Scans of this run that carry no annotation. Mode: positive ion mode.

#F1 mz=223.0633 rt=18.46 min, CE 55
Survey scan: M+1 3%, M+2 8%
<mz>58.0659 73.0474 79.0548 91.0579 93.0702 121.8500 169.0345 207.0323 209.0112 210.0115 214.9860</mz>
<ab>3 32 5 48 12 3 11 5 100 14 7</ab>

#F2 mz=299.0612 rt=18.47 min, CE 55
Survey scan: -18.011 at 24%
<mz>73.0475 91.0578 93.0546 125.0370 174.9454 225.0430 226.0419 230.0009 266.9979 267.9993 268.9973 283.0291 284.0300 285.0277 299.0613</mz>
<ab>46 100 5 4 4 10 10 5 43 51 63 41 37 42 25</ab>

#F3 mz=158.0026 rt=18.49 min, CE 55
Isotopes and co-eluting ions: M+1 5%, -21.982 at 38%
<mz>55.9352 60.9872 71.9299 72.9377 78.9976 89.9403 90.9481 95.0495 97.0079 106.9921 107.9506 120.0235 125.0025 125.9610 128.9507 135.9451 146.9611</mz>
<ab>29 3 3 13 27 2 7 2 100 23 3 3 44 2 6 2 3</ab>

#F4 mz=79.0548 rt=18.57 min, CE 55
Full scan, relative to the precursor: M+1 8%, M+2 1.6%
<mz>50.0159 51.0238 53.0394 54.0428 55.0186 60.9873 61.0114 62.0192 63.9985 72.9378 77.0392 79.0548</mz>
<ab>1 4 33 1 1 1 4 1 10 4 4 100</ab>

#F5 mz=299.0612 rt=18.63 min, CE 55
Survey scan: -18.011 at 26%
<mz>54.0749 73.0475 74.0473 91.0577 92.0568 93.0546 109.8792 225.0424 226.0433 227.0401 228.0214 229.0001 266.9993 267.9988 268.9967 274.2515 283.0303 284.0300 285.0286 299.0602</mz>
<ab>3 53 6 100 7 7 4 16 18 6 5 5 54 44 63 4 44 30 37 25</ab>

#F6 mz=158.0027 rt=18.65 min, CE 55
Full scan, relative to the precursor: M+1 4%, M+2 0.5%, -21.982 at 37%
<mz>53.0395 55.9352 60.9871 71.9299 72.9378 78.9976 89.9403 90.9481 95.0495 97.0079 106.9921 120.0236 125.0025 125.9608 128.9505 135.9452 146.9612</mz>
<ab>2 27 4 3 13 28 3 6 2 100 21 3 49 2 6 3 4</ab>

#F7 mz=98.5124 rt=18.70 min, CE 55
<mz>53.0395 55.0551 57.0344 79.0548 81.0705</mz>
<ab>4 17 5 25 100</ab>

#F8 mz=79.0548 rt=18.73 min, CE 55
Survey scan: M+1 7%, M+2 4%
<mz>50.0159 51.0238 53.0394 54.0427 55.0186 61.0114 62.0193 63.9985 72.9377 77.0392 79.0548</mz>
<ab>1 4 33 1 1 4 1 11 2 5 100</ab>

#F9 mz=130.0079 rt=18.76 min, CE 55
<mz>86.0969 88.1125 89.1158 97.0078</mz>
<ab>3 100 3 5</ab>

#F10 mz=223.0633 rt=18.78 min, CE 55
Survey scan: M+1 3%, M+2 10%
<mz>68.9589 73.0475 76.1036 79.0550 91.0580 93.0703 121.0651 149.8720 169.0342 190.8271 207.0320 209.0112 210.0115</mz>
<ab>3 29 3 4 55 14 3 3 17 4 4 100 15</ab>

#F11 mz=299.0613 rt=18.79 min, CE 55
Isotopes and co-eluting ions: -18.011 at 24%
<mz>71.8807 73.0475 91.0578 93.0545 175.1864 225.0429 226.0436 227.0397 228.0229 228.9999 266.9979 267.9995 268.9969 283.0299 284.0307 285.0284 299.0609</mz>
<ab>4 37 100 6 5 21 7 6 5 6 40 46 60 44 38 45 24</ab>

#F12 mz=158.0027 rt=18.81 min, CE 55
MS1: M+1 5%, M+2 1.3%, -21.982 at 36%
<mz>55.9352 60.9872 71.9298 72.9377 78.9976 89.9404 90.9481 95.0494 97.0079 106.9921 107.9506 120.0236 125.0025 128.9507 135.9455 146.9611</mz>
<ab>26 3 3 11 29 3 5 3 100 20 3 4 48 5 2 3</ab>

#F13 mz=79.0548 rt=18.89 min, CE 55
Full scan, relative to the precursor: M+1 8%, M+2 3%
<mz>50.0160 51.0238 53.0394 55.0187 61.0114 62.0192 63.9985 72.9378 77.0392 79.0548</mz>
<ab>1 4 34 2 4 1 12 3 5 100</ab>

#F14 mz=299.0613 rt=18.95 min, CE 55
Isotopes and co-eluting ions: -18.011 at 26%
<mz>53.0402 61.0113 73.0474 73.9110 91.0578 91.9854 92.0570 93.0542 208.8065 225.0429 226.0445 227.0401 243.1111 246.1157 266.9977 267.9991 268.9958 269.9949 283.0290 284.0298 285.0291 299.0598</mz>
<ab>4 4 43 4 100 5 7 7 4 8 5 5 4 4 47 45 57 4 42 37 39 19</ab>

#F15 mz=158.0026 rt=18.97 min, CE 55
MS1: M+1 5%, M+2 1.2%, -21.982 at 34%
<mz>55.9352 60.9873 71.9301 72.9378 78.9976 89.9403 90.9481 97.0079 106.9921 107.9507 120.0236 125.0025 125.9608 128.9504 135.9451 146.9610</mz>
<ab>21 3 3 11 26 2 4 100 19 2 3 44 2 5 2 2</ab>

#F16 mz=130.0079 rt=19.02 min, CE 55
<mz>55.9353 86.0967 88.1125 89.1159 97.0077</mz>
<ab>2 3 100 3 6</ab>

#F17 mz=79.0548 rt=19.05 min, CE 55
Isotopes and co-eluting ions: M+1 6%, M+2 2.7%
<mz>50.0159 51.0238 53.0394 54.0427 55.0187 61.0114 62.0193 63.9985 72.9378 77.0392 79.0548</mz>
<ab>1 3 33 1 2 4 1 11 3 4 100</ab>

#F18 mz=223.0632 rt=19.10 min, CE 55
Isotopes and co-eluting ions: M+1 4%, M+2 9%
<mz>73.0474 75.0789 79.0546 91.0580 93.0701 119.0492 169.0345 184.8890 190.9996 207.0309 209.0111 210.0124</mz>
<ab>30 3 3 51 12 3 11 3 4 13 100 6</ab>

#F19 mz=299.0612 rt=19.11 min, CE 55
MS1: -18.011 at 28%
<mz>61.0114 67.9185 73.0475 74.0469 91.0578 92.0568 93.0548 114.0736 225.0420 226.0433 266.9984 267.9992 268.9962 283.0289 284.0298 285.0293 299.0613</mz>
<ab>4 4 38 6 100 7 7 6 10 10 39 36 59 35 40 39 28</ab>

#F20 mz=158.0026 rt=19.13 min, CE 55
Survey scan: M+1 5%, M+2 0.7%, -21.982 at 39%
<mz>55.9352 60.9873 71.9299 72.9377 78.9976 90.9483 97.0079 106.9921 107.9506 120.0238 125.0025 125.9609 128.9506 146.9611</mz>
<ab>23 2 3 11 28 5 100 19 2 3 52 3 6 3</ab>

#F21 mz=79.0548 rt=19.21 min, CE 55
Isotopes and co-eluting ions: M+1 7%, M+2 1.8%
<mz>50.0159 51.0238 53.0394 54.0428 55.0187 61.0114 62.0193 63.9985 72.9377 77.0392 79.0548</mz>
<ab>1 4 32 1 2 4 1 11 2 4 100</ab>

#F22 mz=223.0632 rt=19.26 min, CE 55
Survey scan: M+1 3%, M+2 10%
<mz>52.0122 73.0475 75.0265 79.0546 91.0580 93.0702 151.0237 165.0555 169.0345 190.9996 207.0306 209.0113 210.0113 214.9857</mz>
<ab>3 26 3 5 55 24 5 5 7 6 12 100 17 6</ab>

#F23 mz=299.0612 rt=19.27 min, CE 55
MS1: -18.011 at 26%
<mz>73.0474 91.0578 92.0570 93.0546 167.0618 225.0425 228.0241 229.0200 266.9978 267.9991 268.9964 269.9981 283.0283 284.0310 285.0277 286.0258 299.0623</mz>
<ab>52 100 11 10 5 12 5 6 50 57 79 6 34 39 47 6 25</ab>

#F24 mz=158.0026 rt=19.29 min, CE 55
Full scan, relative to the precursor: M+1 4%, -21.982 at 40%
<mz>53.0394 55.9352 60.9873 71.9300 72.9377 78.9976 89.9404 90.9479 97.0079 106.9921 120.0237 125.0025 128.9509 146.9609</mz>
<ab>2 19 3 2 10 29 2 3 100 18 3 46 4 3</ab>

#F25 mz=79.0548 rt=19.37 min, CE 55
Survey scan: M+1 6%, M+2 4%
<mz>50.0160 51.0238 53.0394 54.0427 55.0186 60.9873 61.0114 62.0192 63.9985 72.9378 77.0392 79.0548</mz>
<ab>1 4 35 1 1 1 4 1 12 2 4 100</ab>

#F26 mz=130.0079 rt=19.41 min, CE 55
<mz>86.0970 88.1125 97.0077</mz>
<ab>3 100 6</ab>

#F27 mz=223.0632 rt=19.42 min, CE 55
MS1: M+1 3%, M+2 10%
<mz>55.0756 73.0474 79.0545 91.0579 93.0702 125.9891 169.0339 207.0321 209.0111 210.0111 214.9857</mz>
<ab>3 35 3 55 23 3 7 13 100 16 7</ab>

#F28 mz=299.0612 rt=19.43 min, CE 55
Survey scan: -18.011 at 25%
<mz>73.0475 88.1132 91.0578 92.0570 93.0545 225.0423 226.0430 227.0208 227.0410 228.0216 266.9979 268.0001 268.9960 283.0291 284.0310 285.0289 299.0611</mz>
<ab>43 4 100 6 9 10 8 8 8 5 37 43 54 41 39 36 20</ab>

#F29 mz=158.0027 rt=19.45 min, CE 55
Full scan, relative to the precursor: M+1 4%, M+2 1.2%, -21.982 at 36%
<mz>53.0395 55.9352 60.9873 72.9377 78.9976 90.9480 97.0079 106.9921 120.0235 125.0024 128.9507 146.9610</mz>
<ab>2 19 2 10 30 4 100 20 3 47 5 3</ab>

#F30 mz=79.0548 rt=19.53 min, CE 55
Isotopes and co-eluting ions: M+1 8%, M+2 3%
<mz>50.0160 51.0237 53.0394 54.0427 55.0186 61.0114 62.0192 63.9985 72.9377 77.0392 79.0548</mz>
<ab>1 4 36 1 2 3 1 10 2 4 100</ab>

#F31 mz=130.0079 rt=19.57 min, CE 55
<mz>86.0966 88.1125 97.0080</mz>
<ab>4 100 7</ab>

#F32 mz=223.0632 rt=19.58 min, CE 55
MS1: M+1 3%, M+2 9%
<mz>56.0610 58.0659 73.0474 91.0580 93.0700 121.0644 154.9604 169.0338 179.9741 191.0004 196.9747 197.9751 207.0316 209.0112 210.0111 214.9854</mz>
<ab>3 5 37 54 16 4 4 15 3 5 4 3 8 100 8 8</ab>

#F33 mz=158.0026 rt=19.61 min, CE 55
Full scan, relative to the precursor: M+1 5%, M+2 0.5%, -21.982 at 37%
<mz>53.0394 55.9352 60.9872 71.9300 72.9377 78.9976 89.9403 90.9481 95.0495 97.0079 106.9921 120.0236 125.0025 128.9506 146.9612</mz>
<ab>2 18 2 2 9 27 2 4 2 100 20 4 46 5 3</ab>

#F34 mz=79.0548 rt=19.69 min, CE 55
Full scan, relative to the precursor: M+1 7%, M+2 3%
<mz>50.0159 51.0238 53.0394 54.0427 55.0186 61.0115 62.0192 63.9985 72.9377 77.0392 79.0548</mz>
<ab>1 4 34 1 1 3 1 11 2 4 100</ab>

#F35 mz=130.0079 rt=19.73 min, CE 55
<mz>86.0968 88.1125 97.0079</mz>
<ab>4 100 4</ab>

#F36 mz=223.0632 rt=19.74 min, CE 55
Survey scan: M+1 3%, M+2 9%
<mz>73.0473 75.0264 91.0579 93.0702 110.0008 169.0343 192.9783 207.0310 209.0113 210.0112 214.9854</mz>
<ab>32 3 51 7 3 17 3 6 100 7 5</ab>

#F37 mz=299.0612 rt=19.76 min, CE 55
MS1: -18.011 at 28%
<mz>61.0111 73.0473 78.0295 91.0577 92.0566 92.0616 93.0545 120.8781 164.0952 223.0273 225.0422 226.0423 227.0398 229.0011 258.1760 266.9985 267.9980 268.9961 283.0296 284.0294 285.0297 299.0619</mz>
<ab>5 57 4 100 5 4 9 5 4 8 17 7 7 9 5 56 44 56 54 35 32 30</ab>

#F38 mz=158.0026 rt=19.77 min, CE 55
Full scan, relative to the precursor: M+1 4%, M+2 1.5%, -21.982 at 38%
<mz>55.9352 60.9871 72.9377 78.9976 90.9481 95.0493 97.0079 106.9921 120.0238 125.0025 128.9505 146.9612</mz>
<ab>20 3 10 30 3 2 100 21 4 44 4 2</ab>

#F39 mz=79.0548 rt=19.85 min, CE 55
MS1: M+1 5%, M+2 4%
<mz>50.0159 51.0238 53.0394 54.0427 55.0186 61.0114 62.0192 63.9985 72.9377 77.0391 79.0548</mz>
<ab>1 4 33 1 2 3 1 12 1 5 100</ab>

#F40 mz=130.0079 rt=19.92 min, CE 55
<mz>86.0967 88.1125 97.0079</mz>
<ab>3 100 6</ab>

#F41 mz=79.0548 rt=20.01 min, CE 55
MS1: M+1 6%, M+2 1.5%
<mz>51.0238 53.0394 54.0427 55.0187 61.0114 63.9985 72.9378 77.0392 79.0548</mz>
<ab>6 32 1 1 3 9 1 4 100</ab>

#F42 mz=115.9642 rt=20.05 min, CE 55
<mz>55.0551 56.0584 57.9356 59.0500 62.9904 69.0706 70.0657 72.0450 73.9304 74.0606 74.9381 75.0267 75.9257 81.0007 88.0760 92.9485 93.0370 94.0366 97.0079 110.9587 111.0474 115.9641</mz>
<ab>20 2 13 9 5 4 4 2 4 5 46 34 4 3 5 18 100 2 6 2 2 6</ab>

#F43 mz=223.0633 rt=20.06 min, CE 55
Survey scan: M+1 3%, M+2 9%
<mz>50.5218 68.2163 75.0816 83.1823</mz>
<ab>93 82 100 96</ab>

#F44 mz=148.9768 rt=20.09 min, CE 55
<mz>50.1558 63.9247 80.7404 85.6618 137.7193</mz>
<ab>79 74 86 79 100</ab>

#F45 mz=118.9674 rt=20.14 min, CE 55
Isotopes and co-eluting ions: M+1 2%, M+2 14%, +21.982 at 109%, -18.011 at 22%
<mz>53.6027 62.8373 117.0989</mz>
<ab>80 73 100</ab>

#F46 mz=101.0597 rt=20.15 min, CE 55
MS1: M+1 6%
<mz>55.6329 55.6934 59.4497 66.8866 68.3479 74.8628</mz>
<ab>85 87 88 100 97 86</ab>

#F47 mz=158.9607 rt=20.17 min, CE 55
<mz>57.8663 61.9570 67.6730 85.7905 94.0658 100.9658</mz>
<ab>81 89 78 100 86 97</ab>

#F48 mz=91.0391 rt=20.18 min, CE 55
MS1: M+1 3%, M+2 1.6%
<mz>86.2598 89.5017</mz>
<ab>85 100</ab>

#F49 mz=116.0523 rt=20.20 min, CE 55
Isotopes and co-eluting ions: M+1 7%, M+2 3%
<mz>79.7549</mz>
<ab>100</ab>

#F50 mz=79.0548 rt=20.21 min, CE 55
<mz>52.0085 53.0394 54.0783 56.4878 59.4083 61.2316 63.9985 79.0548</mz>
<ab>2 31 2 2 2 2 4 100</ab>

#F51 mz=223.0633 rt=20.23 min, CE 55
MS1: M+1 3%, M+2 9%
<mz>57.1954 58.0692 61.7124 67.9198 97.6893 163.9916 182.2868 194.7116</mz>
<ab>69 80 85 79 92 98 92 100</ab>

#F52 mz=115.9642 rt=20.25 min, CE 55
<mz>55.0551 57.9356 59.0499 59.9310 69.0706 70.0657 73.9303 74.9381 75.0266 75.9257 81.0008 88.0761 92.9485 93.0370 94.0356 97.0079 107.0525 110.9588 111.0472 115.9641</mz>
<ab>13 9 7 5 2 2 6 6 7 5 5 3 14 100 3 34 4 9 4 5</ab>

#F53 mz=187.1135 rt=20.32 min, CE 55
<mz>55.9352 57.0705 72.9377 88.0219 90.9480 95.9516 104.9517 108.9583 113.9643 117.9593 118.9674 119.9751 123.9452 125.9614 131.9738 134.9618 135.9698 136.9533 141.9835 146.9611 150.9569 167.0545</mz>
<ab>100 8 8 24 44 18 7 53 14 9 89 23 7 19 27 17 10 9 18 9 37 9</ab>

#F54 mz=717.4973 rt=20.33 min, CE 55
<mz>72.9713 87.8944 156.1141 218.7486 409.2125 421.4456 556.0970</mz>
<ab>76 79 92 100 93 94 87</ab>

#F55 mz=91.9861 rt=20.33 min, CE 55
<mz>53.0393</mz>
<ab>100</ab>

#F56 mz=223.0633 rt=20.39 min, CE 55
<mz>71.0483 83.9029 91.9875 209.2443</mz>
<ab>75 67 100 72</ab>

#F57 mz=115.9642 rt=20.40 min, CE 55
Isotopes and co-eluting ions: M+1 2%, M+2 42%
<mz>55.0550 57.9355 59.0500 75.0267 78.9975 92.9485 93.0370 97.0079 107.0524 111.0231 111.0475 115.9642</mz>
<ab>16 7 8 7 3 3 100 50 4 2 4 2</ab>

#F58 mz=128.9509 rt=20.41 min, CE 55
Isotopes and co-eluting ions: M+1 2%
<mz>52.5019 65.4805 69.5432 78.7757 84.3501 106.8884 119.9835</mz>
<ab>80 76 74 100 83 80 79</ab>

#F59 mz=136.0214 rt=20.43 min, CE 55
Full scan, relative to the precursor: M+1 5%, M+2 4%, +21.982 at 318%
<mz>53.5913 56.7842 59.6231 60.5553 60.5905 61.1226 64.8953 97.0308 104.6843</mz>
<ab>90 91 88 93 87 90 95 100 94</ab>

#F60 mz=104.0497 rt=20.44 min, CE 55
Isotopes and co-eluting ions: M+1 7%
<mz>82.4166</mz>
<ab>100</ab>

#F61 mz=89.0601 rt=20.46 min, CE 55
<mz>52.0612 57.0378 57.4546 60.3030 68.7301</mz>
<ab>87 82 92 93 100</ab>

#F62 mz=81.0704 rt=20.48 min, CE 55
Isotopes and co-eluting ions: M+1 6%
<mz>50.6876 52.9807 58.6333 59.3506 66.6425 67.9007</mz>
<ab>92 97 85 88 91 100</ab>

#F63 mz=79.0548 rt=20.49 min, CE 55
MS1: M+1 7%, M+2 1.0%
<mz>70.0166 76.5272</mz>
<ab>100 92</ab>

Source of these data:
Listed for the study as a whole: Human (Intestinal bacteria), Mouse (Intestinal bacteria), Bacteroides (B.fragilis and B.thetaiotaomicron)
Acquired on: Thermo Q-Exactive HF
Preparation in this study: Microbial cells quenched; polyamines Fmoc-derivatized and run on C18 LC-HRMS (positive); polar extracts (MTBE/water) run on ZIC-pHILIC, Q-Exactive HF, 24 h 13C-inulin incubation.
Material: culture medium supernatant
Treatment: 13C-labelled inulin tracer
Method: Fmoc-derivatization-LC-HRMS
Time: 24 h
Project: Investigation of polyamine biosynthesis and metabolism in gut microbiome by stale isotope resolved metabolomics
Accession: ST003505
